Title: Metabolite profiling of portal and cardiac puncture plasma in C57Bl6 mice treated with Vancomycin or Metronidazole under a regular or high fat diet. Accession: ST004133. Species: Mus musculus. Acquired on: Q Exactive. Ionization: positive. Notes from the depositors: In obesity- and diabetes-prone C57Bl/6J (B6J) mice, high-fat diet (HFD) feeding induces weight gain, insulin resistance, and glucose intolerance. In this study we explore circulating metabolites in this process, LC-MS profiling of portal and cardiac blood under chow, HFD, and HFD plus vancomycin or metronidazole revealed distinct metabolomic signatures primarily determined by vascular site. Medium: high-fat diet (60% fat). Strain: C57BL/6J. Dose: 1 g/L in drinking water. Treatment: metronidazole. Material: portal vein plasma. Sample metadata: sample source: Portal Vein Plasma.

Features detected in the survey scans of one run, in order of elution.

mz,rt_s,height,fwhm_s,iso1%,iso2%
99.043,181,2.1e5,12,-,-
76.271,181,4.0e5,9,-,-
76.271,181,3.0e5,3,-,-
156.065,181,2.8e5,16,-,-
369.185,181,2.3e5,22,-,-
114.031,181,2.2e5,12,-,-
144.981,182,5.5e5,1,-,-
146.980,182,3.4e5,1,-,-
267.057,182,2.6e5,20,-,-
86.096,182,4.3e5,16,-,-
91.021,182,2.0e5,11,-,-
117.054,183,3.6e5,20,-,-
113.038,183,2.2e5,12,-,-
113.030,184,2.0e5,4,-,-
114.037,184,1.3e6,8,-,-
74.096,184,8.8e5,5,-,-
128.045,184,4.8e5,7,-,-
115.038,184,3.5e5,22,-,-
133.049,184,7.1e5,21,-,-
203.076,185,5.2e5,16,-,-
74.096,185,7.8e5,2,-,-
97.039,185,2.3e5,14,-,-
99.043,186,2.1e5,11,-,-
143.044,186,1.9e5,15,-,-
114.037,186,1.1e6,2,-,-
160.096,187,1.3e6,3,-,-
347.121,187,9.6e5,17,19,-
76.272,187,4.7e5,8,-,-
154.060,187,3.7e5,21,-,-
74.096,188,7.5e5,1,-,-
171.050,188,2.7e5,16,-,-
113.030,188,1.9e5,8,-,-
212.163,188,8.4e5,18,-,-
208.096,188,3.5e5,12,13,-
160.132,188,1.9e5,18,-,-
111.055,189,4.6e5,11,-,-
426.318,189,4.3e5,19,32,-
128.045,189,4.8e5,9,-,-
269.184,190,1.0e6,19,-,-
251.101,190,1.3e6,11,-,-
74.096,190,7.8e5,2,-,-
113.031,190,1.9e5,5,-,-
131.117,190,4.9e5,18,-,-
76.272,191,5.4e5,9,-,-
74.096,192,7.6e5,5,-,-
286.210,192,2.0e6,18,15,-
144.065,192,4.2e5,5,-,-
194.047,192,2.1e5,9,-,-
331.268,193,2.8e5,14,-,-
142.086,193,2.6e5,13,-,-
144.065,193,4.3e5,5,11,-
160.096,194,2.4e6,8,8,-
731.522,194,7.7e5,11,48,11
76.272,194,6.4e5,9,-,-
76.384,194,2.3e5,12,-,-
100.075,194,1.4e6,13,-,-
708.445,194,4.1e5,10,41,-
668.453,194,3.9e5,17,37,-
146.080,194,9.4e5,12,-,-
484.382,195,2.9e5,22,-,-
291.168,195,1.1e6,18,18,-
223.153,196,1.1e6,20,-,-
74.351,198,3.0e5,3,-,-
124.086,199,2.5e6,2,-,-
74.351,199,3.5e5,1,-,-
74.350,199,2.1e5,1,-,-
658.201,201,3.0e5,10,-,-
627.240,201,1.9e5,8,-,-
684.138,201,6.9e5,10,36,34
649.169,201,3.1e5,8,37,-
702.129,201,2.3e5,8,-,-
678.170,201,2.2e5,8,41,-
632.166,202,2.7e6,13,44,11
668.143,202,1.8e6,16,33,-
614.176,202,1.2e6,10,35,-
685.168,202,9.3e5,17,41,38
667.179,202,8.3e5,12,36,-
700.132,202,7.8e5,10,-,-
657.198,202,7.0e5,8,-,-
665.164,202,5.5e5,8,37,-
74.351,202,5.3e5,3,-,-
611.245,202,4.9e5,9,38,20
619.158,202,3.5e5,8,43,-
648.161,202,3.0e5,8,-,-
651.139,202,3.0e5,15,-,-
652.149,202,2.2e6,12,35,26
654.126,202,4.0e5,12,-,-
656.125,202,2.1e5,9,36,-
125.090,203,2.6e5,12,-,-
199.143,204,1.1e6,14,-,-
631.158,204,6.3e5,14,-,-
774.214,204,5.7e5,9,48,13
670.141,204,4.8e5,17,-,-
74.351,204,4.8e5,3,-,-
673.176,204,3.7e5,11,-,-
701.136,204,3.3e5,8,-,-
116.045,207,4.4e5,4,-,-
182.138,207,2.5e5,17,-,-
667.135,208,2.0e6,15,-,-
165.111,208,8.0e5,17,-,-
